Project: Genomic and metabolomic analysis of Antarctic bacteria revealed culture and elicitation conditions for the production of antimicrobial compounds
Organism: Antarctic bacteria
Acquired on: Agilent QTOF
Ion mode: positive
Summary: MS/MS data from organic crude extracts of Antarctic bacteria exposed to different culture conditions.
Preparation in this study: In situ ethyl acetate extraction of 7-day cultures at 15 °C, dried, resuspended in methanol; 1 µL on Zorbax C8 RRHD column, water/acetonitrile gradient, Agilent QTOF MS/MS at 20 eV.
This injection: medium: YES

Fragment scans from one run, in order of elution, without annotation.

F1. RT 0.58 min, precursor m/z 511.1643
314.0770 (20%), 302.0048 (9%), 286.7703 (43%), 284.0750 (8%), 282.0812 (20%), 272.0476 (23%), 269.9900 (86%), 258.1106 (29%), 252.8541 (31%), 250.9932 (11%), 239.9864 (65%), 236.0401 (14%), 221.0384 (26%), 220.9513 (30%), 219.0449 (33%), 212.0280 (39%), 208.8529 (32%), 206.0540 (21%), 203.0571 (40%), 201.9987 (23%), 196.9968 (49%), 186.0178 (30%), 179.0852 (44%), 177.0505 (10%), 176.0614 (100%), 168.0401 (33%), 161.9208 (42%), 156.9930 (32%), 143.0090 (34%), 142.0434 (50%), 141.0300 (91%), 140.0694 (63%), 138.0347 (34%), 132.0447 (38%), 124.0078 (19%), 70.0622 (63%)

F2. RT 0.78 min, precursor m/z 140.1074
95.8992 (15%), 81.0368 (27%), 80.0342 (67%), 67.0290 (100%), 55.0425 (7%), 50.0057 (20%)

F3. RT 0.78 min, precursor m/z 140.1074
81.0387 (5%), 80.0290 (47%), 77.0191 (19%), 72.9211 (10%), 67.0280 (70%), 55.0421 (6%), 54.0290 (24%), 53.9292 (25%), 53.0288 (100%), 52.0082 (44%), 51.0128 (9%), 50.0047 (12%)

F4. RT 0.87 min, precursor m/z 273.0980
172.0400 (4%), 157.0373 (8%), 156.0282 (25%), 155.0282 (100%), 153.0119 (6%), 145.0436 (5%), 143.0306 (8%), 142.0222 (5%), 131.0388 (5%), 130.0414 (16%), 130.0236 (9%), 129.0239 (25%), 128.0235 (58%), 119.0333 (5%), 118.0394 (7%), 117.0321 (14%), 116.0233 (6%), 115.0175 (7%), 106.0406 (5%), 104.0265 (5%), 103.0308 (22%), 103.0195 (24%), 102.0136 (37%), 101.0162 (48%), 97.9946 (6%), 93.0375 (5%), 91.0315 (11%), 90.0292 (10%), 89.0234 (14%), 82.0335 (6%), 78.0258 (17%), 77.0229 (66%), 76.0119 (12%), 75.0055 (16%), 63.0101 (6%), 51.0110 (32%)

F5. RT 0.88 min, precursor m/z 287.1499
181.0333 (3%), 170.0466 (3%), 169.0428 (25%), 153.0283 (4%), 144.0514 (5%), 139.0666 (7%), 138.0105 (3%), 129.0417 (6%), 128.0233 (4%), 125.0179 (4%), 123.0535 (6%), 122.0442 (6%), 116.0209 (6%), 115.0268 (6%), 114.0232 (4%), 108.0297 (4%), 105.0228 (3%), 104.0293 (8%), 103.0322 (18%), 102.0211 (5%), 102.0108 (5%), 101.0143 (3%), 96.0590 (6%), 91.0324 (15%), 89.0192 (6%), 82.0347 (9%), 81.0275 (100%), 78.0250 (11%), 77.0211 (51%), 70.0375 (5%), 69.0337 (4%), 56.0327 (5%), 55.0298 (48%), 54.0225 (93%), 52.0068 (12%), 50.0025 (3%)

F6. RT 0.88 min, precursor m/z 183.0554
155.0322 (3%), 154.0309 (6%), 154.0075 (7%), 128.0194 (2%), 127.0167 (4%), 114.0143 (3%), 112.9889 (7%), 112.0048 (6%), 104.0337 (5%), 102.0145 (23%), 101.0147 (9%), 98.9855 (4%), 97.9922 (4%), 90.0273 (7%), 88.0123 (12%), 78.0292 (4%), 78.0172 (5%), 77.0210 (26%), 77.0061 (6%), 76.9945 (3%), 76.0012 (64%), 75.0066 (100%), 73.9995 (60%), 66.0328 (4%), 65.0114 (4%), 62.0013 (2%), 57.9223 (5%), 53.0270 (9%), 52.0071 (5%), 51.0119 (94%), 50.0046 (4%)

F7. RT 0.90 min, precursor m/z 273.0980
234.8032 (5%), 160.0418 (3%), 156.0366 (23%), 155.8719 (4%), 155.0289 (100%), 144.0538 (8%), 144.0389 (4%), 142.9503 (7%), 142.9332 (3%), 131.0334 (8%), 130.0373 (15%), 129.0230 (8%), 128.0249 (44%), 118.0388 (4%), 117.0315 (15%), 116.0262 (13%), 108.0438 (5%), 105.0296 (4%), 104.0262 (11%), 103.0335 (11%), 103.0201 (18%), 102.0128 (45%), 101.0186 (15%), 92.0372 (9%), 90.0231 (5%), 89.0205 (25%), 81.0176 (3%), 80.0356 (5%), 78.0293 (8%), 77.0239 (27%), 76.0155 (4%), 75.0082 (33%), 55.9994 (5%), 54.9739 (8%), 53.0276 (10%), 52.0074 (7%)

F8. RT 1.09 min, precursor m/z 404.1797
261.0712 (66%), 243.0557 (6%), 215.0043 (57%), 199.0654 (36%), 191.0439 (78%), 182.0590 (76%), 174.0644 (14%), 167.1013 (24%), 157.0143 (5%), 142.0646 (30%), 123.0749 (100%), 116.0373 (25%), 108.0310 (33%), 83.9786 (58%), 80.0369 (25%)

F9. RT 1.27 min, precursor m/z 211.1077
140.0108 (4%), 116.0228 (3%), 115.0274 (10%), 81.0127 (36%), 78.9989 (12%), 72.0613 (5%), 70.0455 (12%), 63.0064 (24%), 60.9747 (2%), 58.0503 (9%), 57.0429 (4%), 56.0368 (4%), 55.0405 (25%), 55.0042 (71%), 54.0268 (5%), 53.0257 (100%), 52.0174 (5%), 51.0105 (29%)

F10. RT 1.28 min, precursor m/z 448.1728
137.9899 (8%), 136.9881 (100%), 109.0005 (7%), 106.9844 (3%), 81.0125 (12%), 74.0406 (23%), 58.0500 (6%), 57.0194 (3%), 56.0342 (7%), 55.0026 (3%), 53.0252 (3%)

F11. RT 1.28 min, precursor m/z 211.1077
167.0128 (4%), 152.0153 (8%), 140.0122 (5%), 136.9845 (5%), 131.0258 (3%), 127.0251 (4%), 115.0231 (5%), 108.9948 (2%), 106.9846 (4%), 102.0057 (3%), 83.0295 (4%), 81.0109 (30%), 77.0171 (7%), 75.0017 (6%), 67.0363 (10%), 67.0109 (3%), 63.0054 (23%), 58.0499 (11%), 57.0058 (3%), 56.0415 (7%), 55.0372 (4%), 55.0040 (100%), 54.0269 (30%), 53.0250 (56%), 52.9898 (5%), 52.0118 (2%), 51.0091 (12%)

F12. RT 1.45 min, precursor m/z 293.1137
158.0492 (4%), 154.0014 (3%), 152.0293 (6%), 136.9890 (7%), 123.0599 (4%), 117.0120 (4%), 111.0600 (3%), 110.0584 (14%), 109.0465 (9%), 109.0017 (16%), 107.9901 (3%), 106.9867 (9%), 103.0218 (4%), 96.0552 (4%), 95.0355 (9%), 94.0412 (9%), 93.0113 (4%), 91.0333 (4%), 90.9944 (4%), 83.0277 (6%), 82.0164 (5%), 81.0133 (100%), 79.9999 (4%), 79.0016 (5%), 77.0220 (5%), 72.0635 (3%), 70.0479 (5%), 65.0211 (15%), 58.0320 (3%), 57.0427 (6%), 57.0186 (12%), 56.0362 (34%), 55.0402 (4%), 55.0040 (53%), 54.0288 (9%), 53.0253 (58%)

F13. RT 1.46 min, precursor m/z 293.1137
215.7826 (13%), 205.0180 (11%), 161.0283 (10%), 147.9992 (5%), 142.0246 (16%), 136.9853 (22%), 136.0029 (7%), 130.0147 (10%), 125.0108 (5%), 109.0003 (17%), 106.9913 (15%), 95.0363 (9%), 89.0105 (10%), 84.9861 (10%), 84.0240 (12%), 82.0186 (5%), 81.0370 (13%), 81.0111 (75%), 80.0273 (17%), 77.0600 (4%), 74.0406 (8%), 73.9931 (21%), 72.0511 (5%), 72.0247 (16%), 69.0147 (6%), 68.0329 (15%), 65.0244 (6%), 65.0077 (7%), 63.0065 (21%), 61.9977 (11%), 58.0493 (18%), 57.0398 (20%), 57.0184 (12%), 56.0341 (97%), 55.0020 (91%), 53.0237 (100%)

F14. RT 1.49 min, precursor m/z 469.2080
408.0431 (2%), 257.1007 (2%), 244.0907 (3%), 243.0862 (48%), 226.0606 (6%), 217.0734 (4%), 214.0965 (5%), 212.9424 (4%), 212.0756 (5%), 201.0809 (3%), 200.0791 (15%), 199.0674 (14%), 198.0653 (100%), 197.0812 (4%), 187.1042 (5%), 186.1016 (20%), 178.0057 (4%), 173.0909 (11%), 172.0860 (99%), 170.0715 (10%), 168.0804 (2%), 159.0912 (4%), 159.0745 (2%), 157.0811 (2%), 146.0961 (3%), 146.0735 (2%), 146.0625 (3%), 145.0747 (9%), 130.0688 (6%), 121.0597 (5%), 103.0537 (4%), 93.0685 (2%), 93.0566 (3%), 91.0526 (5%), 69.0335 (4%), 57.0339 (3%)

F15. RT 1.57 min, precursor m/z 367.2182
275.1089 (66%), 262.0658 (38%), 222.0729 (32%), 210.0667 (43%), 210.0043 (45%), 209.1180 (57%), 195.0944 (65%), 185.0627 (38%), 175.0863 (32%), 167.0724 (32%), 162.0879 (39%), 158.0936 (42%), 156.0856 (33%), 152.0611 (36%), 150.0684 (34%), 146.0607 (74%), 130.0641 (65%), 118.0694 (44%), 116.0488 (52%), 109.0495 (43%), 103.0499 (43%), 96.0777 (39%), 93.0416 (79%), 91.0539 (100%), 81.0448 (38%), 80.0101 (53%), 77.0371 (69%), 68.0604 (51%), 65.0362 (98%), 63.0253 (72%), 58.0644 (43%), 57.0738 (45%), 55.0576 (79%), 55.0411 (37%), 55.0166 (55%), 53.0379 (57%)

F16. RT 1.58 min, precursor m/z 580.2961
391.1378 (53%), 327.0977 (49%), 321.9890 (47%), 299.1202 (54%), 273.0869 (63%), 260.0918 (62%), 248.1076 (53%), 247.1200 (50%), 241.1045 (45%), 240.0820 (78%), 235.0810 (51%), 223.0483 (54%), 211.0632 (47%), 182.0611 (76%), 173.0541 (46%), 168.0782 (52%), 167.0558 (100%), 164.0664 (43%), 150.0909 (76%), 130.0694 (97%), 128.0252 (61%), 126.0896 (56%), 121.0330 (60%), 118.0620 (57%), 91.0563 (56%), 87.9389 (42%), 72.0795 (91%), 71.0861 (55%), 70.0625 (68%), 69.0349 (61%), 65.0391 (54%), 60.0439 (50%), 58.0648 (43%), 58.0307 (64%), 57.0661 (69%), 56.0202 (52%)

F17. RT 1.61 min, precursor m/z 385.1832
324.1573 (40%), 264.0603 (28%), 247.1292 (23%), 237.1048 (25%), 237.0143 (41%), 225.0507 (31%), 209.1023 (27%), 205.0751 (41%), 200.0445 (42%), 196.0588 (30%), 184.0346 (32%), 167.0734 (50%), 157.0923 (44%), 146.0696 (25%), 145.0718 (56%), 135.0393 (41%), 130.0645 (54%), 122.0929 (28%), 121.0659 (40%), 117.0720 (24%), 116.0633 (43%), 115.0518 (38%), 111.0890 (59%), 108.0775 (37%), 104.0468 (28%), 97.0754 (25%), 95.0587 (26%), 94.0644 (31%), 92.0581 (31%), 91.0534 (100%), 80.0598 (81%), 77.0375 (72%), 67.0538 (63%), 65.0365 (54%), 57.0317 (49%), 55.0560 (38%)

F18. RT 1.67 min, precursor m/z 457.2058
189.1059 (37%), 186.0131 (6%), 87.0459 (5%), 73.0642 (100%), 68.9986 (22%)

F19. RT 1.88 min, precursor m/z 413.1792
243.0779 (18%), 216.0715 (14%), 195.0738 (6%), 181.0567 (5%), 150.0354 (8%), 138.0085 (20%), 137.0086 (100%), 132.0291 (6%), 122.0157 (26%), 121.0105 (34%), 107.0007 (9%), 106.0514 (9%), 91.0400 (21%), 84.0688 (20%), 84.0344 (9%), 81.0254 (37%), 77.0268 (27%), 75.0847 (11%), 65.0319 (47%), 58.0588 (23%), 57.0256 (33%), 56.0435 (14%), 55.0113 (46%), 53.0296 (5%)

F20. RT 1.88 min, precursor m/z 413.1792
323.1198 (8%), 242.0668 (9%), 196.0547 (8%), 162.1108 (9%), 162.0068 (7%), 161.0719 (8%), 148.0585 (8%), 144.0623 (15%), 140.1002 (11%), 138.0076 (14%), 137.0061 (100%), 131.0349 (8%), 122.0138 (9%), 121.0137 (86%), 120.0267 (17%), 109.0156 (55%), 107.0572 (15%), 105.0176 (9%), 94.8672 (7%), 94.0515 (10%), 93.0450 (11%), 93.0237 (17%), 85.0667 (8%), 84.0311 (13%), 82.0231 (9%), 81.0234 (39%), 79.0446 (9%), 77.0308 (9%), 65.0288 (33%), 59.0604 (11%), 58.0578 (73%), 57.0624 (14%), 57.0276 (34%), 56.0426 (17%), 55.0111 (26%), 53.0322 (27%)

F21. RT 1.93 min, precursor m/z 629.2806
299.0776 (11%), 282.0750 (14%), 281.0755 (22%), 267.0881 (24%), 266.9414 (3%), 222.9661 (9%), 213.0495 (16%), 195.0400 (100%), 181.0598 (6%), 136.9977 (13%), 129.0255 (10%), 127.0209 (5%), 110.0169 (23%), 87.0328 (10%), 73.0572 (5%), 69.0263 (12%), 57.0286 (5%)

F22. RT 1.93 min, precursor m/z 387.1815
106.0617 (8%), 105.0575 (100%), 103.0422 (15%), 93.0598 (3%), 91.0430 (11%), 80.0481 (2%), 79.0453 (44%), 78.0341 (4%), 77.0298 (41%), 65.0320 (2%), 51.0172 (3%)

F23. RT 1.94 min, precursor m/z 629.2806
531.2427 (8%), 353.1140 (13%), 299.0756 (38%), 281.0695 (77%), 279.8210 (10%), 268.0901 (15%), 267.0858 (22%), 266.0057 (14%), 215.0644 (11%), 214.0523 (9%), 213.0485 (33%), 195.7981 (14%), 195.2373 (17%), 195.0389 (100%), 154.0336 (15%), 151.0657 (29%), 141.0709 (13%), 127.0172 (48%), 125.0557 (29%), 109.0303 (11%), 109.0115 (67%), 73.0549 (7%), 71.0309 (18%), 69.0230 (23%), 55.0494 (58%)

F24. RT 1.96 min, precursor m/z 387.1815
106.0604 (10%), 105.0581 (100%), 103.0411 (18%), 93.0593 (4%), 91.0433 (6%), 80.0484 (4%), 79.0458 (32%), 78.0312 (3%), 77.0297 (42%), 57.0255 (3%), 53.0310 (3%), 51.0167 (3%)

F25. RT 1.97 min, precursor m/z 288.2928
88.0668 (15%), 74.0488 (7%), 72.0774 (6%), 71.0593 (2%), 70.0582 (32%), 57.0638 (100%), 55.0468 (13%), 55.0359 (14%), 54.0276 (7%)

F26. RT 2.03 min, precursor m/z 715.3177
455.3458 (2%), 368.1985 (3%), 367.2007 (6%), 353.2187 (5%), 300.1733 (3%), 299.1608 (4%), 297.1372 (2%), 282.1556 (11%), 281.1522 (40%), 269.1737 (2%), 213.1153 (18%), 196.1013 (14%), 195.0993 (100%), 181.1181 (2%), 127.0556 (16%), 109.0458 (12%), 71.0504 (9%), 69.0464 (13%)

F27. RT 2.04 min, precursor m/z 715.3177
582.1843 (3%), 368.1405 (8%), 367.1411 (11%), 354.1544 (8%), 354.1289 (5%), 353.1601 (7%), 299.1016 (14%), 283.1131 (9%), 282.1148 (7%), 281.0959 (100%), 267.1102 (14%), 213.0797 (6%), 196.0641 (31%), 195.0626 (95%), 173.0341 (12%), 127.0325 (16%), 109.0256 (29%), 87.0439 (29%), 69.0330 (7%)

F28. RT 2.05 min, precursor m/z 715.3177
440.1926 (5%), 368.1375 (11%), 367.1387 (5%), 354.2070 (3%), 354.1595 (7%), 354.0062 (3%), 353.1568 (5%), 299.1054 (27%), 282.1158 (10%), 281.1013 (47%), 268.1097 (2%), 267.9399 (4%), 267.1177 (14%), 240.1174 (6%), 215.2371 (3%), 213.0736 (35%), 197.0757 (3%), 195.0613 (100%), 127.0392 (4%), 109.0258 (15%), 87.0430 (10%), 69.0349 (11%)

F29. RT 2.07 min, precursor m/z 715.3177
515.2717 (6%), 489.7356 (9%), 367.1299 (16%), 357.1414 (6%), 354.1742 (5%), 353.1565 (21%), 342.1991 (12%), 337.1293 (5%), 299.1148 (33%), 281.1002 (76%), 267.1327 (16%), 267.1136 (11%), 226.2464 (15%), 213.0634 (37%), 198.1161 (11%), 196.0636 (30%), 195.0619 (100%), 181.0865 (31%), 148.0804 (11%), 127.0355 (24%), 109.0248 (16%), 69.0332 (5%)

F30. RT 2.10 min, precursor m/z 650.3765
504.2880 (22%), 452.2505 (45%), 434.2290 (25%), 426.2199 (19%), 406.2226 (21%), 398.1900 (28%), 391.2003 (19%), 390.2202 (27%), 390.1882 (29%), 365.2043 (100%), 352.1917 (28%), 347.1984 (44%), 341.1530 (19%), 333.1765 (21%), 329.1888 (28%), 310.1270 (25%), 304.0841 (26%), 303.1689 (27%), 299.0822 (21%), 289.1791 (19%), 281.1112 (23%), 278.1684 (21%), 229.1050 (35%), 226.1260 (25%), 211.0660 (53%), 200.0655 (23%), 198.1476 (26%), 197.0540 (19%), 181.0951 (30%), 180.0235 (23%), 179.0747 (31%), 133.0360 (29%), 128.0312 (58%), 82.0241 (26%), 73.0645 (32%), 69.0315 (70%)

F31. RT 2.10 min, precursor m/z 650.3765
506.4017 (23%), 452.2323 (37%), 434.2280 (80%), 422.2394 (40%), 413.2045 (24%), 397.1693 (25%), 365.2063 (76%), 351.1819 (24%), 348.1810 (30%), 347.1963 (45%), 319.2065 (33%), 318.1810 (34%), 314.1335 (28%), 303.2109 (32%), 302.1702 (42%), 291.1580 (23%), 281.0500 (33%), 280.1610 (31%), 278.1588 (24%), 259.1797 (43%), 241.0473 (34%), 227.1027 (32%), 226.1109 (63%), 211.0686 (100%), 211.0361 (30%), 206.0617 (26%), 194.0408 (24%), 183.1168 (30%), 181.0941 (55%), 180.0258 (29%), 152.0310 (27%), 151.0444 (81%), 135.0498 (34%), 128.0291 (87%), 82.0250 (49%), 69.0335 (81%)

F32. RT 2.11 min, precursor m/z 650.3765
452.2426 (27%), 434.2340 (31%), 422.2086 (24%), 404.2143 (42%), 393.2132 (28%), 389.2025 (35%), 365.2017 (43%), 360.1869 (29%), 348.2137 (33%), 347.1971 (56%), 340.1406 (39%), 333.1753 (28%), 332.1888 (23%), 330.1681 (37%), 322.1002 (30%), 314.1246 (26%), 310.1328 (100%), 304.2115 (24%), 291.1545 (36%), 280.1261 (23%), 278.1689 (24%), 273.1873 (24%), 242.0495 (24%), 226.1158 (42%), 212.0748 (23%), 211.0697 (73%), 193.0517 (33%), 181.0209 (31%), 151.0189 (24%), 150.0506 (26%), 128.0304 (71%), 110.0186 (24%), 105.0548 (27%), 88.1077 (60%), 72.0801 (22%), 69.0335 (61%)

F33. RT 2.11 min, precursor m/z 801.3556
539.1997 (3%), 455.1892 (3%), 453.1860 (3%), 453.1701 (4%), 441.2106 (3%), 386.1422 (3%), 385.1342 (3%), 368.1546 (3%), 367.1341 (17%), 354.1566 (4%), 353.1599 (7%), 300.1108 (5%), 299.1098 (10%), 283.1029 (6%), 282.1025 (14%), 281.1006 (100%), 268.1363 (4%), 267.1204 (16%), 214.0663 (5%), 213.0769 (7%), 209.1127 (4%), 196.0630 (5%), 195.0650 (100%), 183.0775 (3%), 181.0798 (4%), 136.1019 (3%), 111.0268 (2%), 109.0213 (2%)

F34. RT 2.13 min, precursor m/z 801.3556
473.1606 (2%), 453.1647 (4%), 439.1885 (3%), 385.1429 (4%), 369.1381 (4%), 368.1459 (4%), 368.1174 (3%), 367.1366 (22%), 354.1502 (2%), 353.1528 (12%), 300.1039 (4%), 299.1066 (11%), 282.1003 (11%), 281.1004 (100%), 268.1233 (8%), 267.1150 (10%), 213.0727 (7%), 197.0641 (4%), 196.0656 (15%), 195.0634 (88%), 181.0807 (9%), 127.0362 (3%), 109.0242 (3%)

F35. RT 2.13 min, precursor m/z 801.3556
453.1644 (6%), 440.2143 (2%), 439.1968 (10%), 386.1359 (2%), 385.1407 (10%), 368.1378 (8%), 367.1385 (26%), 353.1564 (14%), 299.1070 (8%), 282.1033 (17%), 281.1008 (100%), 278.0964 (2%), 267.1165 (22%), 214.0805 (3%), 213.0724 (21%), 197.0664 (3%), 196.0697 (10%), 195.0634 (95%), 181.0835 (5%), 109.0273 (6%), 70.0398 (3%), 69.0362 (9%)

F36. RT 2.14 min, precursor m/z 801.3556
471.1962 (2%), 454.1772 (3%), 453.1693 (7%), 386.1474 (2%), 385.1761 (3%), 385.1472 (9%), 368.1422 (4%), 368.1261 (6%), 367.1306 (11%), 354.1648 (4%), 353.1562 (13%), 299.1104 (8%), 283.1091 (3%), 282.0998 (24%), 281.0984 (100%), 268.1216 (5%), 267.1182 (26%), 214.0792 (2%), 213.0737 (10%), 211.0539 (4%), 196.0696 (7%), 195.0643 (99%), 181.0904 (4%), 170.0138 (2%), 127.0348 (8%), 109.0262 (6%)

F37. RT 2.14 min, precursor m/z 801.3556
453.1664 (7%), 439.1909 (5%), 386.1336 (3%), 385.1383 (4%), 370.1303 (2%), 369.1428 (3%), 368.1369 (3%), 367.1362 (15%), 353.1671 (5%), 301.1091 (4%), 300.1156 (3%), 299.1046 (4%), 284.1035 (3%), 283.1008 (7%), 282.2131 (3%), 282.0987 (22%), 281.7546 (3%), 281.0999 (100%), 269.1248 (4%), 268.1298 (7%), 268.1118 (3%), 267.1201 (19%), 232.8696 (4%), 214.0836 (4%), 213.0728 (24%), 196.0620 (13%), 195.0615 (81%), 181.0816 (3%), 141.0828 (3%)

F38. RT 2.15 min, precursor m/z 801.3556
697.2817 (3%), 525.2089 (4%), 453.1744 (11%), 385.1495 (8%), 378.2000 (3%), 367.1410 (15%), 354.1620 (11%), 353.1542 (9%), 300.1173 (3%), 299.2648 (6%), 299.1072 (28%), 283.1087 (4%), 282.1029 (17%), 281.0991 (100%), 267.1163 (20%), 242.0900 (3%), 214.0728 (22%), 213.0744 (21%), 198.0771 (2%), 196.0633 (9%), 195.0640 (91%), 109.0206 (10%), 69.0336 (5%)

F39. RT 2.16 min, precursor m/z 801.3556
525.2410 (5%), 506.1478 (6%), 472.1724 (9%), 453.1783 (4%), 451.8792 (5%), 439.1848 (4%), 428.0969 (6%), 386.1466 (6%), 385.1440 (11%), 368.1331 (9%), 367.1366 (26%), 354.1644 (11%), 353.1550 (24%), 299.1068 (18%), 283.1040 (6%), 282.2939 (3%), 282.0989 (21%), 281.0982 (90%), 268.1225 (19%), 267.1194 (34%), 215.0748 (3%), 214.0769 (6%), 213.0722 (33%), 211.1077 (4%), 197.0682 (4%), 196.0629 (6%), 195.0625 (100%), 181.0805 (3%), 170.0584 (3%), 142.0335 (6%), 128.0390 (6%), 127.0278 (5%), 109.0254 (6%), 73.0644 (5%), 69.0330 (4%), 58.9585 (3%)

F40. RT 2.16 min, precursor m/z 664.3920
458.2988 (7%), 452.2357 (17%), 434.2354 (15%), 422.2233 (16%), 408.2293 (8%), 406.2334 (24%), 405.2325 (9%), 390.1935 (9%), 388.2290 (8%), 366.2028 (14%), 365.2039 (63%), 351.2111 (12%), 351.1824 (13%), 347.1879 (16%), 340.1312 (8%), 335.1974 (8%), 322.0901 (11%), 319.1918 (15%), 305.1882 (8%), 303.2071 (15%), 253.1475 (14%), 241.0434 (16%), 228.2713 (9%), 227.1002 (20%), 226.1177 (8%), 223.0755 (8%), 211.0700 (24%), 194.0819 (9%), 181.0609 (17%), 175.0414 (14%), 128.0321 (52%), 115.0723 (8%), 113.1058 (9%), 108.0758 (8%), 82.0271 (8%), 69.0335 (100%)
